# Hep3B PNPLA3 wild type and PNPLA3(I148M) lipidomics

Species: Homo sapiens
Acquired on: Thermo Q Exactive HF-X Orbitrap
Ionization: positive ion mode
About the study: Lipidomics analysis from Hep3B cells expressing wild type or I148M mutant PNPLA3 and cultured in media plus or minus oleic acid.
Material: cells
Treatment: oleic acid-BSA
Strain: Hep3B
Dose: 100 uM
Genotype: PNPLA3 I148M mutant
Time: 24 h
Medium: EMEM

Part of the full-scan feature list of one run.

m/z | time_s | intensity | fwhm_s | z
741.5283 | 643 | 6.7e6 | 15 | 1
667.6139 | 643 | 6.7e6 | 9 | 1
518.4928 | 643 | 6.5e6 | 6 | 1
812.5435 | 643 | 5.8e6 | 7 | 1
661.5283 | 643 | 5.3e6 | 6 | 1
702.6516 | 643 | 4.1e6 | 10 | -
729.6630 | 643 | 3.4e6 | 5 | 1
703.4807 | 643 | 3.2e6 | 6 | -
776.5813 | 643 | 3.1e6 | 13 | 1
787.5263 | 643 | 2.1e6 | 14 | -
1026.6917 | 643 | 1.8e6 | 10 | -
774.5261 | 643 | 1.7e6 | 7 | -
793.5415 | 643 | 1.5e6 | 12 | -
702.5070 | 643 | 9.5e5 | 13 | -
601.5195 | 643 | 6.7e5 | 7 | -
615.4849 | 643 | 6.3e5 | 5 | -
745.6547 | 643 | 3.0e6 | 4 | -
778.5350 | 643 | 2.6e6 | 13 | 1
558.4852 | 643 | 2.0e6 | 4 | -
665.6555 | 644 | 7.5e6 | 7 | 1
1509.1354 | 644 | 4.3e6 | 8 | 1
1441.2127 | 644 | 1.2e6 | 6 | 1
950.8011 | 644 | 8.6e5 | 5 | -
1612.1304 | 645 | 1.9e6 | 5 | 1
818.5899 | 645 | 1.9e6 | 11 | -
766.5697 | 645 | 1.0e6 | 14 | -
1409.1028 | 646 | 2.2e6 | 12 | -
844.5250 | 646 | 1.9e6 | 10 | 1
799.9126 | 646 | 1.5e6 | 11 | -
813.3097 | 646 | 1.5e6 | 10 | -
709.5828 | 646 | 1.4e6 | 18 | -
1535.1533 | 646 | 1.0e6 | 12 | 1
227.0701 | 646 | 1.0e6 | 30 | -
1411.1107 | 646 | 9.2e5 | 9 | -
201.6434 | 646 | 6.9e5 | 10 | -
786.5994 | 647 | 1.0e6 | 4 | -
798.5289 | 648 | 2.2e6 | 9 | 1
908.6174 | 648 | 1.5e6 | 10 | -
805.6226 | 649 | 1.1e6 | 9 | -
710.5839 | 649 | 1.1e6 | 4 | -
734.5119 | 649 | 9.0e5 | 5 | -
819.5912 | 649 | 7.6e5 | 7 | -
201.6387 | 649 | 6.9e5 | 8 | -
246.1009 | 649 | 6.2e5 | 24 | -
707.6017 | 650 | 5.0e6 | 8 | 1
723.6015 | 650 | 2.3e6 | 12 | -
858.5994 | 650 | 2.1e6 | 11 | 1
836.5971 | 650 | 1.8e6 | 11 | -
805.5549 | 650 | 1.5e6 | 10 | -
365.3047 | 650 | 1.3e6 | 13 | -
748.5110 | 650 | 1.2e6 | 27 | -
703.2328 | 650 | 9.4e5 | 3 | -
589.5188 | 650 | 7.0e5 | 12 | -
722.5518 | 651 | 3.6e6 | 8 | 1
701.0780 | 651 | 2.5e6 | 8 | -
1410.1075 | 651 | 1.6e6 | 12 | -
825.6052 | 651 | 1.5e6 | 11 | -
720.5454 | 651 | 1.4e6 | 13 | -
732.8123 | 651 | 1.3e6 | 11 | -
713.0743 | 651 | 1.2e6 | 9 | -
688.6355 | 651 | 9.9e5 | 12 | -
1512.0971 | 652 | 3.0e6 | 10 | 1
712.0609 | 652 | 2.7e6 | 8 | -
714.5057 | 652 | 1.8e6 | 17 | -
839.6533 | 652 | 1.4e6 | 7 | -
1640.1535 | 652 | 1.3e6 | 4 | -
1665.1655 | 652 | 1.1e6 | 4 | -
1444.1755 | 652 | 1.0e6 | 4 | 1
716.5546 | 652 | 9.9e5 | 16 | -
826.5982 | 652 | 6.9e5 | 6 | -
1538.1151 | 652 | 5.6e6 | 5 | 1
1412.0672 | 652 | 5.6e6 | 4 | 1
744.4959 | 652 | 2.8e6 | 9 | 1
1638.1443 | 652 | 1.1e6 | 9 | -
1566.1382 | 653 | 1.8e6 | 4 | -
870.5409 | 653 | 1.4e6 | 10 | 1
556.4416 | 653 | 1.0e6 | 10 | -
1489.0983 | 653 | 8.0e5 | 5 | -
571.4611 | 653 | 6.5e5 | 6 | -
1438.0832 | 654 | 5.0e6 | 10 | 1
1470.0512 | 654 | 4.5e6 | 4 | 1
1528.0375 | 654 | 3.7e6 | 5 | 1
786.5016 | 654 | 3.2e6 | 7 | 1
1596.0996 | 654 | 3.2e6 | 5 | 1
706.6108 | 654 | 3.2e6 | 12 | -
702.0719 | 654 | 1.3e6 | 10 | -
1571.0856 | 654 | 1.3e6 | 4 | -
824.5433 | 654 | 1.1e6 | 13 | -
684.6101 | 654 | 9.2e5 | 10 | -
758.3807 | 654 | 8.3e5 | 4 | -
208.1426 | 654 | 6.9e5 | 8 | -
208.1474 | 654 | 6.1e5 | 8 | -
682.5609 | 655 | 5.0e6 | 4 | 1
751.5710 | 655 | 3.0e6 | 13 | 1
706.4795 | 655 | 2.8e6 | 11 | -
520.5089 | 655 | 2.5e6 | 5 | -
802.5945 | 655 | 2.2e6 | 8 | 1
1467.0910 | 655 | 1.8e6 | 3 | 1
1435.1202 | 655 | 1.1e6 | 6 | 1
601.5186 | 655 | 8.2e5 | 7 | -
615.4859 | 655 | 6.5e5 | 6 | -
1496.0678 | 656 | 7.2e6 | 9 | 1
1554.0538 | 656 | 5.9e6 | 6 | 1
1623.1186 | 656 | 2.0e6 | 9 | -
1494.1110 | 656 | 1.5e6 | 15 | -
774.5285 | 656 | 1.0e6 | 4 | -
754.4967 | 656 | 8.6e5 | 4 | -
930.6025 | 657 | 2.4e6 | 11 | 1
644.4928 | 658 | 7.7e5 | 12 | -
1622.1148 | 659 | 1.9e6 | 10 | -
820.5859 | 659 | 1.9e6 | 28 | 1
653.5484 | 659 | 1.6e6 | 7 | -
1624.1204 | 659 | 1.1e6 | 7 | -
664.4915 | 659 | 1.1e6 | 6 | -
828.4906 | 659 | 1.1e6 | 8 | -
797.0716 | 660 | 3.1e6 | 8 | -
784.0856 | 660 | 2.8e6 | 4 | -
739.5968 | 660 | 2.1e6 | 8 | -
887.5626 | 660 | 1.7e6 | 5 | -
785.0741 | 660 | 1.6e6 | 7 | -
798.0890 | 660 | 1.5e6 | 7 | -
1602.0504 | 660 | 1.4e6 | 5 | -
1520.1213 | 660 | 1.2e6 | 5 | -
904.5912 | 661 | 4.3e6 | 5 | -
627.5338 | 661 | 3.2e6 | 6 | 1
651.5331 | 662 | 6.6e6 | 7 | 1
1544.0641 | 662 | 1.7e6 | 7 | 1
704.5223 | 662 | 1.3e6 | 7 | -
1572.1011 | 663 | 4.2e6 | 7 | 1
911.5645 | 663 | 2.8e6 | 5 | 1
722.5110 | 663 | 2.4e6 | 8 | 1
1548.0996 | 664 | 5.2e6 | 6 | 1
726.7965 | 664 | 4.9e6 | 10 | -
738.3788 | 664 | 4.8e6 | 10 | -
727.7853 | 664 | 2.2e6 | 10 | -
739.3964 | 664 | 2.2e6 | 11 | -
732.1765 | 664 | 1.8e6 | 14 | -
789.0042 | 665 | 1.7e6 | 5 | -
732.3887 | 665 | 1.5e6 | 13 | -
732.4926 | 666 | 5.7e6 | 19 | -
732.4318 | 666 | 2.1e6 | 9 | -
732.6962 | 666 | 1.6e6 | 16 | -
1564.1294 | 667 | 5.6e6 | 7 | 1
884.6144 | 667 | 3.3e6 | 10 | 1
783.4876 | 667 | 2.8e6 | 9 | -
770.5079 | 667 | 2.5e6 | 19 | -
1513.0987 | 667 | 2.0e6 | 8 | -
577.5194 | 667 | 4.7e6 | 7 | 1
854.5742 | 667 | 4.2e6 | 6 | 1
752.5245 | 667 | 3.2e6 | 6 | 1
748.5259 | 667 | 1.8e6 | 7 | -
1536.0944 | 667 | 1.7e6 | 5 | 1
1526.1019 | 667 | 1.5e6 | 15 | -
214.4811 | 668 | 2.6e6 | 12 | -
1486.0831 | 668 | 1.6e6 | 7 | -
1147.3312 | 668 | 1.3e6 | 7 | -
214.4776 | 669 | 3.7e6 | 20 | -
1493.1230 | 669 | 3.6e6 | 14 | -
776.2080 | 669 | 2.1e6 | 9 | -
1551.1154 | 669 | 1.4e6 | 9 | -
736.5659 | 670 | 4.8e6 | 16 | -
717.5890 | 670 | 2.4e6 | 12 | -
1422.0518 | 670 | 1.7e6 | 10 | 1
732.2089 | 670 | 1.1e6 | 10 | -
1590.1472 | 671 | 4.8e6 | 9 | 1
549.4871 | 671 | 2.4e6 | 11 | -
796.5236 | 671 | 1.6e6 | 16 | -
302.7915 | 671 | 1.2e6 | 18 | -
781.5546 | 672 | 5.9e6 | 19 | -
830.5676 | 672 | 5.3e6 | 12 | -
736.5113 | 672 | 2.3e6 | 12 | -
1448.0688 | 673 | 1.6e6 | 12 | 1
1671.1438 | 674 | 2.6e6 | 6 | 1
1594.1061 | 674 | 1.5e6 | 5 | -
1616.1636 | 674 | 4.5e6 | 6 | 1
831.5708 | 674 | 4.2e6 | 10 | -
862.5579 | 674 | 2.7e6 | 7 | -
758.4412 | 674 | 2.1e6 | 7 | 2
202.1475 | 674 | 1.2e6 | 10 | -
792.5870 | 674 | 1.1e6 | 7 | -
758.5043 | 675 | 6.9e6 | 20 | -
1595.1111 | 675 | 5.5e6 | 7 | 1
1621.1256 | 675 | 4.8e6 | 6 | 1
885.5459 | 675 | 3.0e6 | 7 | -
651.5344 | 675 | 2.2e6 | 9 | -
759.6539 | 676 | 3.9e6 | 11 | -
1603.0781 | 676 | 3.6e6 | 5 | 1
842.5698 | 676 | 3.0e6 | 9 | -
815.3436 | 676 | 2.2e6 | 8 | -
801.9077 | 676 | 2.1e6 | 16 | -
753.4948 | 676 | 1.9e6 | 5 | -
202.1425 | 676 | 1.3e6 | 10 | -
1520.0807 | 676 | 1.1e6 | 5 | -
1472.0670 | 677 | 4.1e6 | 9 | 1
1548.0995 | 678 | 5.4e6 | 8 | 1
1480.0369 | 678 | 3.9e6 | 4 | 1
524.5037 | 678 | 1.3e6 | 5 | -
575.5032 | 679 | 5.1e6 | 6 | -
1456.0373 | 679 | 2.1e6 | 6 | 1
765.7284 | 679 | 2.1e6 | 31 | -
